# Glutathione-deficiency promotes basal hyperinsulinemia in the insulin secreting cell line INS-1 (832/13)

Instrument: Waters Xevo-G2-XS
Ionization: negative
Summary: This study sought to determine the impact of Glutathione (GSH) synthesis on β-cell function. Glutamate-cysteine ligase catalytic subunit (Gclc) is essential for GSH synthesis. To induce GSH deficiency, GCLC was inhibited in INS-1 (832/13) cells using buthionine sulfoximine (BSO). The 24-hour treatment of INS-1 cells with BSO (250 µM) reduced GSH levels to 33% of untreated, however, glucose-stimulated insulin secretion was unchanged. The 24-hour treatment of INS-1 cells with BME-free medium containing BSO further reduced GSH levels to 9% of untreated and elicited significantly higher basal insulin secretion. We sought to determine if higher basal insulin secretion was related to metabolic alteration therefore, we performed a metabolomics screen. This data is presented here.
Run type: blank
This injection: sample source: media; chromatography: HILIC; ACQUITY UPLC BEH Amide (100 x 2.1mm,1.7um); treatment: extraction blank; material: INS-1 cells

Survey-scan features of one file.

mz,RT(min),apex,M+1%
389.126,6.30,1.5e5,-
499.216,6.30,1.4e5,-
237.090,6.30,1.3e5,8
415.142,6.30,1.2e5,-
388.122,6.30,7.7e4,-
498.213,6.30,6.4e4,-
413.171,6.31,3.9e5,-
412.169,6.31,2.0e5,-
353.150,6.31,1.9e5,2
352.146,6.31,1.0e5,-
399.154,6.31,6.5e4,3
500.205,6.32,5.5e4,-
266.087,6.33,5.5e5,8
146.045,6.33,3.4e5,4
555.166,6.33,6.2e4,16
288.091,6.36,5.8e4,-
151.061,6.37,5.9e4,-
307.117,6.40,3.1e6,17
187.073,6.40,1.6e6,6
637.220,6.40,2.8e5,20
145.061,6.40,2.3e5,-
217.082,6.40,2.1e5,7
180.088,6.40,1.9e5,5
545.215,6.40,1.5e5,17
308.284,6.40,5.7e4,-
389.118,6.40,5.6e4,-
290.088,6.40,4.8e4,11
967.328,6.40,4.5e4,35
263.126,6.40,8.6e4,9
623.223,6.40,5.4e4,24
495.162,6.42,2.1e5,14
451.174,6.42,1.4e5,13
367.106,6.43,2.5e6,11
366.110,6.43,5.3e5,-
367.456,6.43,4.8e4,-
697.210,6.43,9.9e4,21
172.958,6.90,9.5e4,-
239.017,6.95,4.1e5,6
120.011,6.95,5.7e4,4
219.563,6.97,8.1e4,21
440.134,6.97,2.0e6,22
440.345,6.97,1.2e5,18
477.190,6.97,4.5e4,19
538.100,6.98,1.7e5,17
96.961,7.00,2.0e6,-
194.928,7.00,4.8e5,-
236.882,7.00,3.5e5,-
98.956,7.00,1.6e5,-
79.956,7.00,6.5e4,-
216.907,7.00,4.7e4,-
156.925,7.00,4.4e4,-
174.935,7.05,4.7e5,4
252.914,7.06,5.9e4,9
238.891,7.09,1.3e6,-
389.049,7.10,1.8e5,9
291.084,7.10,8.9e5,8
237.090,7.12,6.6e4,8
343.998,7.12,4.5e4,-
389.049,7.13,1.3e5,-
238.891,7.14,2.1e6,-
239.173,7.14,5.3e4,-
96.966,7.15,5.4e5,-
254.914,7.15,1.2e5,-
236.901,7.15,4.5e5,-
194.946,7.15,2.8e5,-
414.846,7.16,2.7e6,3
177.176,7.16,5.5e4,-
316.870,7.16,4.2e5,-
334.880,7.16,4.2e5,-
158.924,7.16,4.0e5,0
298.859,7.16,3.5e5,3
280.849,7.16,2.3e5,-
415.051,7.16,1.5e5,-
652.757,7.16,9.0e4,8
474.813,7.16,6.8e4,7
260.939,7.16,5.9e4,7
426.817,7.16,4.9e4,15
176.936,7.17,2.3e6,0
78.959,7.17,1.2e6,-
278.951,7.17,2.6e5,-
634.746,7.17,1.9e5,8
554.780,7.17,1.1e5,8
418.881,7.17,8.5e4,12
436.825,7.17,6.7e4,-
415.217,7.17,5.0e4,-
376.837,7.18,5.0e4,-
307.150,7.20,4.4e4,13
433.135,7.22,1.1e5,10
291.084,7.23,3.8e5,8
335.158,7.23,1.9e5,11
215.114,7.23,7.7e4,8
239.049,7.24,6.0e4,-
401.071,7.30,1.8e5,12
254.914,7.35,6.5e4,-
307.151,7.42,1.4e5,11
187.107,7.42,6.4e4,9
254.914,7.46,7.6e4,-
296.869,7.48,1.1e5,-
314.880,7.48,6.3e4,-
325.183,7.57,7.1e4,17
